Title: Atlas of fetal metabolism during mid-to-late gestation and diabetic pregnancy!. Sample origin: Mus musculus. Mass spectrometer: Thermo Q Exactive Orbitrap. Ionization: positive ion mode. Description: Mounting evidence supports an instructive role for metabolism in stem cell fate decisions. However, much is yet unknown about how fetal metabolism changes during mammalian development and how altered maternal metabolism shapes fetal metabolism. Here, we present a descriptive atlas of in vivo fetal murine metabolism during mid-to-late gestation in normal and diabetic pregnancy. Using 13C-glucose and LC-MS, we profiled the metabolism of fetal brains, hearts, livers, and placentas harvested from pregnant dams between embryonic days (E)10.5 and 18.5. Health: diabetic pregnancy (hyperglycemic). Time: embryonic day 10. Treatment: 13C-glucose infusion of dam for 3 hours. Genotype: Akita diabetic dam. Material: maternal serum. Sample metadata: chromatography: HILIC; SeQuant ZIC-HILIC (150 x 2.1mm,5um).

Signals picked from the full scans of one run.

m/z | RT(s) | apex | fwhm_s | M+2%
160.080 | 380 | 1.3e5 | 19 | -
162.121 | 380 | 1.3e5 | 23 | -
875.331 | 380 | 1.3e5 | 23 | -
162.099 | 380 | 1.2e5 | 16 | -
873.629 | 380 | 1.1e5 | 23 | -
162.084 | 380 | 9.7e4 | 26 | -
873.929 | 380 | 9.4e4 | 23 | -
212.084 | 380 | 9.4e4 | 29 | -
188.035 | 380 | 8.9e4 | 19 | -
366.115 | 380 | 8.2e4 | 19 | -
162.123 | 380 | 7.5e4 | 23 | -
161.130 | 380 | 7.4e4 | 23 | -
873.729 | 380 | 7.3e4 | 26 | -
972.812 | 380 | 6.7e4 | 29 | -
313.017 | 380 | 5.8e4 | 45 | -
160.142 | 380 | 5.2e4 | 23 | -
160.120 | 380 | 5.1e4 | 19 | -
175.081 | 380 | 4.8e4 | 19 | -
175.098 | 380 | 4.6e4 | 13 | -
175.168 | 380 | 4.4e4 | 16 | -
445.163 | 380 | 4.1e4 | 42 | -
160.105 | 380 | 3.9e4 | 23 | -
174.033 | 380 | 3.8e4 | 42 | -
972.033 | 380 | 3.8e4 | 26 | -
969.471 | 380 | 3.5e4 | 19 | -
350.153 | 380 | 2.2e4 | 13 | -
162.058 | 384 | 3.1e5 | 19 | -
875.632 | 384 | 2.6e5 | 19 | -
250.050 | 384 | 2.1e5 | 61 | -
144.102 | 384 | 1.9e5 | 23 | -
247.128 | 384 | 1.5e5 | 19 | -
875.230 | 384 | 1.3e5 | 23 | -
386.194 | 384 | 8.4e4 | 19 | -
213.063 | 384 | 7.9e4 | 19 | -
193.094 | 384 | 7.3e4 | 76 | -
144.982 | 384 | 6.7e4 | 95 | -
289.046 | 384 | 6.6e4 | 19 | -
971.479 | 384 | 6.4e4 | 26 | 47
162.095 | 384 | 5.5e4 | 23 | -
873.327 | 384 | 4.8e4 | 36 | -
874.430 | 384 | 4.7e4 | 16 | -
176.105 | 384 | 4.4e4 | 19 | -
260.073 | 384 | 4.4e4 | 23 | -
382.199 | 384 | 4.3e4 | 29 | -
892.035 | 384 | 4.2e4 | 13 | -
871.725 | 384 | 4.1e4 | 42 | -
973.146 | 384 | 4.1e4 | 39 | -
972.587 | 384 | 3.9e4 | 26 | -
261.120 | 384 | 3.8e4 | 32 | -
973.368 | 384 | 3.7e4 | 42 | -
146.980 | 384 | 3.2e4 | 95 | -
150.076 | 384 | 2.8e4 | 26 | -
385.127 | 384 | 2.8e4 | 13 | -
298.094 | 384 | 2.5e4 | 16 | -
104.058 | 384 | 2.2e4 | 16 | -
178.107 | 384 | 1.9e4 | 13 | -
276.143 | 387 | 7.0e4 | 19 | -
139.018 | 387 | 5.4e4 | 61 | -
175.046 | 387 | 4.9e4 | 16 | -
220.081 | 387 | 3.7e4 | 26 | -
874.632 | 387 | 3.6e4 | 39 | -
112.076 | 387 | 3.5e4 | 19 | -
719.237 | 387 | 3.2e4 | 19 | -
116.143 | 387 | 3.1e4 | 29 | -
230.102 | 390 | 8.4e4 | 26 | -
164.066 | 390 | 8.4e4 | 46 | -
104.042 | 390 | 5.8e4 | 16 | -
147.022 | 390 | 5.7e4 | 23 | -
296.133 | 390 | 3.0e4 | 32 | -
192.123 | 390 | 2.9e4 | 19 | -
104.067 | 390 | 2.7e4 | 13 | -
208.118 | 390 | 2.5e4 | 23 | -
166.107 | 390 | 2.3e4 | 20 | -
105.068 | 390 | 2.2e4 | 13 | -
97.992 | 390 | 2.1e4 | 13 | -
145.097 | 390 | 1.8e4 | 23 | -
163.053 | 394 | 2.1e5 | 69 | -
148.060 | 394 | 2.0e5 | 47 | -
158.117 | 394 | 1.4e5 | 23 | -
199.036 | 394 | 1.2e5 | 25 | -
342.201 | 394 | 8.7e4 | 16 | -
133.097 | 394 | 5.6e4 | 26 | -
104.082 | 394 | 4.5e4 | 26 | -
247.057 | 394 | 4.4e4 | 19 | -
274.110 | 394 | 4.4e4 | 13 | -
221.018 | 394 | 3.0e4 | 13 | -
302.099 | 394 | 2.5e4 | 13 | -
238.091 | 394 | 2.3e4 | 23 | -
443.201 | 394 | 2.0e4 | 16 | -
315.157 | 397 | 2.9e5 | 32 | -
262.128 | 397 | 4.3e4 | 19 | -
402.104 | 397 | 3.4e4 | 16 | -
149.128 | 397 | 2.8e4 | 16 | -
259.092 | 400 | 2.5e5 | 19 | -
328.105 | 400 | 9.3e4 | 16 | -
413.096 | 400 | 8.6e4 | 19 | -
361.170 | 400 | 8.4e4 | 16 | -
334.138 | 400 | 5.2e4 | 19 | -
192.106 | 400 | 4.9e4 | 47 | -
351.157 | 400 | 4.1e4 | 13 | -
196.080 | 400 | 2.3e4 | 20 | -
212.103 | 403 | 1.2e5 | 31 | -
168.076 | 403 | 8.8e4 | 22 | -
389.115 | 403 | 7.0e4 | 25 | -
313.982 | 403 | 6.0e4 | 12 | -
186.062 | 403 | 5.7e4 | 13 | -
803.407 | 403 | 4.7e4 | 19 | -
755.017 | 403 | 4.4e4 | 15 | -
287.142 | 403 | 4.1e4 | 22 | -
124.897 | 403 | 3.7e4 | 10 | -
200.112 | 406 | 3.0e5 | 15 | -
256.102 | 406 | 1.9e5 | 22 | -
212.063 | 406 | 1.8e5 | 37 | -
176.128 | 406 | 9.8e4 | 22 | -
276.195 | 406 | 8.1e4 | 138 | -
248.112 | 406 | 7.4e4 | 19 | -
205.118 | 406 | 7.0e4 | 25 | -
210.061 | 406 | 5.8e4 | 19 | -
102.128 | 406 | 5.8e4 | 49 | -
975.353 | 406 | 4.5e4 | 12 | -
349.117 | 406 | 4.4e4 | 15 | -
192.050 | 406 | 3.7e4 | 19 | -
718.020 | 406 | 3.6e4 | 15 | -
299.304 | 409 | 2.9e5 | 24 | -
192.159 | 409 | 2.7e5 | 21 | -
192.065 | 409 | 2.4e5 | 18 | -
198.069 | 409 | 2.2e5 | 15 | -
201.052 | 409 | 2.2e5 | 15 | -
301.073 | 409 | 1.9e5 | 18 | -
205.097 | 409 | 1.8e5 | 24 | -
176.077 | 409 | 1.6e5 | 12 | -
166.086 | 409 | 1.4e5 | 24 | -
150.058 | 409 | 1.3e5 | 24 | -
256.164 | 409 | 1.2e5 | 57 | -
261.137 | 409 | 1.1e5 | 18 | -
165.075 | 409 | 1.1e5 | 15 | -
281.991 | 409 | 9.0e4 | 18 | -
350.100 | 409 | 8.8e4 | 22 | -
189.106 | 409 | 8.6e4 | 22 | -
116.045 | 409 | 8.4e4 | 18 | -
252.151 | 409 | 8.1e4 | 15 | -
252.093 | 409 | 7.9e4 | 12 | -
400.243 | 409 | 7.8e4 | 135 | -
759.012 | 409 | 5.2e4 | 15 | -
278.103 | 409 | 5.0e4 | 15 | -
168.069 | 409 | 4.0e4 | 31 | -
553.056 | 409 | 3.3e4 | 12 | -
264.107 | 412 | 3.2e5 | 25 | -
127.039 | 412 | 3.1e5 | 45 | -
120.050 | 412 | 2.7e5 | 27 | -
212.059 | 412 | 2.6e5 | 18 | -
85.029 | 412 | 2.5e5 | 51 | -
707.073 | 412 | 2.3e5 | 12 | -
338.049 | 412 | 2.3e5 | 15 | -
212.013 | 412 | 2.2e5 | 43 | -
212.086 | 412 | 2.1e5 | 28 | -
340.046 | 412 | 2.0e5 | 12 | -
216.086 | 412 | 1.8e5 | 18 | -
212.112 | 412 | 1.6e5 | 25 | -
181.070 | 412 | 1.6e5 | 15 | -
721.052 | 412 | 1.5e5 | 12 | -
213.094 | 412 | 1.5e5 | 24 | -
229.112 | 412 | 1.5e5 | 18 | -
169.080 | 412 | 1.5e5 | 15 | -
120.060 | 412 | 1.4e5 | 15 | -
280.109 | 412 | 1.4e5 | 22 | -
199.095 | 412 | 1.4e5 | 18 | -
204.086 | 412 | 1.3e5 | 18 | -
166.070 | 412 | 1.3e5 | 15 | -
336.052 | 412 | 1.1e5 | 12 | -
79.229 | 412 | 1.1e5 | 12 | -
177.043 | 412 | 1.1e5 | 12 | -
246.096 | 412 | 1.0e5 | 18 | -
446.052 | 412 | 1.0e5 | 15 | -
179.040 | 412 | 1.0e5 | 12 | -
237.106 | 412 | 9.9e4 | 21 | -
444.055 | 412 | 9.4e4 | 12 | -
310.112 | 412 | 9.0e4 | 18 | -
497.058 | 412 | 8.2e4 | 12 | -
290.063 | 412 | 8.1e4 | 18 | -
342.043 | 412 | 7.9e4 | 12 | -
212.073 | 412 | 7.8e4 | 22 | -
226.102 | 412 | 7.4e4 | 12 | -
188.091 | 412 | 7.2e4 | 15 | -
241.102 | 412 | 6.5e4 | 65 | -
180.059 | 412 | 6.4e4 | 33 | -
203.015 | 412 | 6.3e4 | 24 | -
218.102 | 412 | 6.2e4 | 18 | -
97.029 | 412 | 6.2e4 | 30 | -
285.046 | 412 | 5.8e4 | 12 | -
287.043 | 412 | 5.3e4 | 12 | -
290.153 | 412 | 4.5e4 | 25 | -
910.261 | 412 | 4.2e4 | 15 | -
284.938 | 412 | 3.7e4 | 15 | -
183.096 | 415 | 3.3e5 | 42 | 23
120.030 | 415 | 3.2e5 | 21 | -
367.133 | 415 | 2.1e5 | 21 | -
240.118 | 415 | 2.1e5 | 18 | -
310.119 | 415 | 1.9e5 | 18 | -
179.055 | 415 | 1.7e5 | 15 | -
256.262 | 415 | 1.5e5 | 24 | -
320.073 | 415 | 1.5e5 | 18 | -
303.138 | 415 | 1.2e5 | 18 | -
404.101 | 415 | 1.2e5 | 15 | -
277.099 | 415 | 1.1e5 | 18 | -
308.113 | 415 | 1.0e5 | 24 | -
360.149 | 415 | 8.7e4 | 30 | -
257.149 | 415 | 5.3e4 | 47 | -
493.204 | 415 | 5.2e4 | 22 | -
252.143 | 415 | 5.1e4 | 28 | -
226.128 | 415 | 4.9e4 | 22 | -
910.328 | 415 | 4.6e4 | 25 | -
135.084 | 415 | 3.9e4 | 18 | -
228.195 | 415 | 3.5e4 | 120 | -
463.194 | 415 | 3.4e4 | 18 | -
188.102 | 418 | 3.3e5 | 21 | -
331.152 | 418 | 3.1e5 | 15 | -
307.025 | 418 | 2.9e5 | 24 | -
198.169 | 418 | 2.7e5 | 25 | -
212.178 | 418 | 2.5e5 | 28 | -
212.126 | 418 | 2.4e5 | 18 | -
229.118 | 418 | 2.1e5 | 56 | -
342.149 | 418 | 1.9e5 | 12 | -
306.147 | 418 | 1.8e5 | 18 | -
121.063 | 418 | 1.7e5 | 18 | -
212.010 | 418 | 1.5e5 | 37 | -
306.029 | 418 | 7.9e4 | 27 | -
203.128 | 418 | 7.8e4 | 30 | -
212.136 | 418 | 7.6e4 | 22 | -
198.134 | 418 | 7.2e4 | 21 | -
389.165 | 418 | 7.1e4 | 12 | -
669.177 | 418 | 7.0e4 | 31 | -
135.066 | 418 | 6.9e4 | 57 | -
180.151 | 418 | 5.5e4 | 24 | -
322.999 | 418 | 4.7e4 | 27 | -
120.061 | 421 | 3.2e5 | 18 | -
212.129 | 421 | 2.8e5 | 34 | -
290.134 | 421 | 2.5e5 | 18 | -
120.102 | 421 | 2.5e5 | 18 | -
245.074 | 421 | 2.4e5 | 15 | -
233.112 | 421 | 2.3e5 | 18 | -
174.087 | 421 | 2.2e5 | 21 | -
122.027 | 421 | 2.0e5 | 49 | -
502.143 | 421 | 1.7e5 | 12 | -
144.065 | 421 | 1.7e5 | 48 | -
176.091 | 421 | 1.5e5 | 24 | -
120.047 | 421 | 1.5e5 | 12 | -
194.117 | 421 | 1.2e5 | 318 | -
218.149 | 421 | 1.2e5 | 15 | -
487.180 | 421 | 1.1e5 | 12 | -
494.196 | 421 | 1.0e5 | 15 | -
300.137 | 421 | 9.7e4 | 15 | -
120.076 | 421 | 9.4e4 | 12 | -
178.070 | 421 | 7.0e4 | 33 | -
180.022 | 421 | 6.4e4 | 36 | -
263.073 | 421 | 5.8e4 | 15 | -
222.036 | 421 | 5.4e4 | 15 | -
212.052 | 421 | 5.1e4 | 31 | -
111.055 | 421 | 4.4e4 | 15 | -
159.076 | 421 | 3.4e4 | 24 | -
405.067 | 424 | 3.0e5 | 18 | -
321.138 | 424 | 2.8e5 | 18 | 20
390.104 | 424 | 2.2e5 | 27 | -
397.120 | 424 | 2.1e5 | 27 | -
304.149 | 424 | 1.8e5 | 21 | -
407.074 | 424 | 1.3e5 | 27 | -
250.099 | 424 | 1.0e5 | 21 | -
258.098 | 424 | 1.0e5 | 12 | -
306.060 | 424 | 9.8e4 | 15 | -
82.052 | 424 | 8.5e4 | 15 | -
203.023 | 424 | 6.4e4 | 18 | -
106.086 | 424 | 5.4e4 | 30 | -
235.080 | 424 | 4.8e4 | 12 | -
156.054 | 427 | 3.3e5 | 27 | -
156.069 | 427 | 3.2e5 | 15 | -
389.135 | 427 | 2.9e5 | 27 | -
156.083 | 427 | 2.5e5 | 21 | -
156.082 | 427 | 1.9e5 | 18 | -
203.084 | 427 | 1.0e5 | 30 | -
202.975 | 427 | 9.7e4 | 24 | -
446.157 | 427 | 9.3e4 | 18 | -
281.029 | 427 | 8.0e4 | 12 | -
203.042 | 427 | 7.5e4 | 12 | -
112.087 | 427 | 7.2e4 | 33 | -
203.062 | 427 | 6.8e4 | 21 | -
221.062 | 427 | 6.5e4 | 15 | -
261.119 | 427 | 6.2e4 | 12 | -
258.062 | 430 | 1.5e5 | 15 | -
548.197 | 430 | 1.5e5 | 21 | -
394.110 | 430 | 1.3e5 | 24 | -
225.046 | 430 | 1.0e5 | 24 | -
132.026 | 430 | 1.0e5 | 15 | -
276.073 | 430 | 8.9e4 | 30 | -
168.096 | 430 | 8.9e4 | 33 | -
258.223 | 430 | 8.0e4 | 12 | -
419.078 | 430 | 7.2e4 | 12 | -
554.217 | 430 | 6.4e4 | 15 | -
259.107 | 430 | 6.2e4 | 12 | -
396.124 | 430 | 5.4e4 | 15 | -
386.125 | 433 | 1.5e5 | 27 | -
132.049 | 433 | 1.4e5 | 15 | -
151.069 | 433 | 1.1e5 | 48 | -
86.060 | 433 | 9.0e4 | 36 | -
617.177 | 433 | 8.5e4 | 54 | -
308.981 | 433 | 7.3e4 | 24 | -
248.094 | 433 | 6.1e4 | 12 | -
248.058 | 433 | 5.1e4 | 12 | -
309.187 | 436 | 1.5e5 | 24 | -
309.109 | 436 | 1.4e5 | 15 | -
345.076 | 436 | 1.4e5 | 15 | -
464.186 | 436 | 1.4e5 | 21 | -
457.169 | 436 | 1.3e5 | 18 | -
309.065 | 436 | 1.2e5 | 27 | -
309.270 | 436 | 1.0e5 | 24 | -
273.107 | 436 | 8.8e4 | 27 | -
328.066 | 436 | 6.8e4 | 21 | -
853.620 | 436 | 5.5e4 | 33 | -
291.117 | 439 | 3.1e5 | 27 | -
84.044 | 439 | 2.7e5 | 18 | -
494.133 | 439 | 1.9e5 | 27 | -
90.046 | 439 | 1.8e5 | 18 | -
90.032 | 439 | 1.6e5 | 21 | -
461.175 | 439 | 1.2e5 | 18 | -
465.097 | 439 | 1.1e5 | 12 | -
72.056 | 439 | 9.8e4 | 18 | -
218.079 | 439 | 9.0e4 | 12 | -
87.079 | 439 | 8.8e4 | 15 | -
619.147 | 439 | 8.0e4 | 21 | -
453.067 | 439 | 5.4e4 | 18 | -
231.093 | 439 | 5.4e4 | 15 | -
293.097 | 439 | 4.5e4 | 27 | -
132.088 | 442 | 3.5e5 | 15 | -
376.050 | 442 | 3.1e5 | 18 | -
389.154 | 442 | 2.5e5 | 30 | -
501.064 | 442 | 1.7e5 | 18 | -
398.031 | 442 | 1.5e5 | 21 | -
387.034 | 442 | 1.4e5 | 12 | -
523.045 | 442 | 1.3e5 | 18 | -
90.065 | 442 | 1.2e5 | 15 | -
343.163 | 442 | 1.2e5 | 24 | -
390.158 | 442 | 1.1e5 | 30 | -
164.091 | 442 | 1.1e5 | 33 | -
626.078 | 442 | 1.1e5 | 12 | -
309.142 | 442 | 1.1e5 | 21 | -
230.132 | 442 | 6.2e4 | 15 | -
511.160 | 442 | 5.8e4 | 18 | -
167.048 | 442 | 5.6e4 | 21 | -
398.019 | 442 | 4.5e4 | 12 | -
130.033 | 445 | 3.0e5 | 21 | -
147.100 | 445 | 3.0e5 | 12 | -
129.066 | 445 | 2.7e5 | 21 | -
108.011 | 445 | 2.7e5 | 24 | -
130.044 | 445 | 1.6e5 | 18 | -
355.109 | 445 | 1.2e5 | 15 | -
253.031 | 445 | 9.8e4 | 24 | -
773.074 | 445 | 8.6e4 | 12 | -
217.129 | 445 | 8.1e4 | 24 | -
518.090 | 445 | 7.9e4 | 12 | -
127.021 | 445 | 7.1e4 | 15 | -
361.163 | 445 | 6.7e4 | 15 | -
493.136 | 445 | 6.3e4 | 12 | -
84.042 | 445 | 5.4e4 | 21 | -
130.065 | 448 | 3.0e5 | 18 | -
130.089 | 448 | 2.5e5 | 21 | -
130.054 | 448 | 1.7e5 | 21 | -
75.031 | 448 | 9.4e4 | 21 | -
126.037 | 448 | 7.4e4 | 21 | -
391.169 | 448 | 7.4e4 | 36 | -
132.088 | 451 | 2.2e5 | 18 | -
189.123 | 451 | 2.2e5 | 18 | -
365.202 | 451 | 1.6e5 | 18 | -
161.092 | 451 | 1.2e5 | 21 | -
225.122 | 451 | 1.2e5 | 18 | -
110.027 | 451 | 7.8e4 | 21 | -
273.017 | 451 | 5.5e4 | 21 | -
116.034 | 451 | 5.3e4 | 15 | -
147.062 | 454 | 3.5e5 | 21 | -
171.076 | 454 | 3.3e5 | 24 | -
515.187 | 454 | 2.5e5 | 21 | -
130.055 | 454 | 2.2e5 | 21 | -
130.010 | 454 | 2.2e5 | 24 | -
131.047 | 454 | 1.5e5 | 24 | -
517.194 | 454 | 8.4e4 | 21 | -
518.197 | 454 | 7.7e4 | 15 | -
514.190 | 454 | 7.5e4 | 18 | -
130.056 | 454 | 7.3e4 | 21 | -
147.091 | 457 | 2.4e5 | 21 | -
130.035 | 457 | 2.3e5 | 24 | -
155.042 | 457 | 2.1e5 | 12 | -
234.076 | 457 | 1.5e5 | 18 | -
274.122 | 457 | 1.4e5 | 26 | -
344.175 | 457 | 8.0e4 | 18 | -
521.207 | 457 | 7.2e4 | 12 | -
250.091 | 457 | 7.1e4 | 12 | -
501.171 | 457 | 6.9e4 | 18 | -
220.081 | 457 | 6.6e4 | 15 | -
358.163 | 460 | 2.6e5 | 18 | -
239.063 | 460 | 2.0e5 | 12 | -
148.100 | 460 | 1.7e5 | 21 | -
161.128 | 460 | 1.4e5 | 17 | -
